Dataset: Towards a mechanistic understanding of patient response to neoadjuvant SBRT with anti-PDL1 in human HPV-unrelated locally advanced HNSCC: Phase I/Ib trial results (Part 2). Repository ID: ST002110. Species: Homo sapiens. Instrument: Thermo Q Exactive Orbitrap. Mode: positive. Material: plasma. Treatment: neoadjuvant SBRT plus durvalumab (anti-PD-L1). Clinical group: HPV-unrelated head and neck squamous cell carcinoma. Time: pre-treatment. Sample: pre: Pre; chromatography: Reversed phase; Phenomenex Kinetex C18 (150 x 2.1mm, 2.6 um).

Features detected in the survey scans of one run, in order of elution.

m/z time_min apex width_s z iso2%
193.999 0.03 1.9e4 3 - -
157.948 0.05 2.0e4 1 - -
305.017 0.05 2.3e4 7 - -
83.037 0.05 1.9e4 4 - -
126.055 0.06 2.2e4 2 - -
213.185 0.06 2.0e4 5 - -
223.096 0.06 1.7e4 8 - -
290.978 0.07 2.2e4 2 - -
200.991 0.08 2.2e4 5 - -
101.011 0.09 2.8e4 6 - -
253.070 0.10 2.5e4 6 - -
70.492 0.10 2.3e4 5 - -
119.014 0.10 2.1e4 4 - -
127.112 0.11 2.6e4 29 - -
332.977 0.11 2.4e4 3 - -
200.013 0.11 2.3e4 3 - -
659.835 0.11 2.3e4 4 - -
279.894 0.11 2.3e4 2 - -
173.117 0.11 2.0e4 2 - -
115.095 0.11 2.0e4 2 - -
176.927 0.12 1.8e4 3 - -
224.039 0.12 2.7e4 15 - -
96.515 0.13 2.9e4 15 - -
101.012 0.13 2.9e4 6 - -
181.122 0.13 2.5e4 11 - -
72.937 0.13 2.3e4 5 - -
197.000 0.13 2.2e4 5 - -
145.960 0.13 2.0e4 3 - -
135.080 0.13 1.8e4 4 - -
138.480 0.13 2.9e4 18 - -
183.033 0.13 2.2e4 5 - -
167.963 0.13 2.0e4 5 - -
117.980 0.13 2.0e4 7 - -
159.964 0.13 1.9e4 3 - -
234.133 0.13 1.8e4 5 - -
159.006 0.14 2.0e4 6 - -
111.044 0.15 2.0e4 6 - -
129.091 0.15 2.0e4 4 - -
136.925 0.15 2.3e4 9 - -
122.096 0.15 2.0e4 7 - -
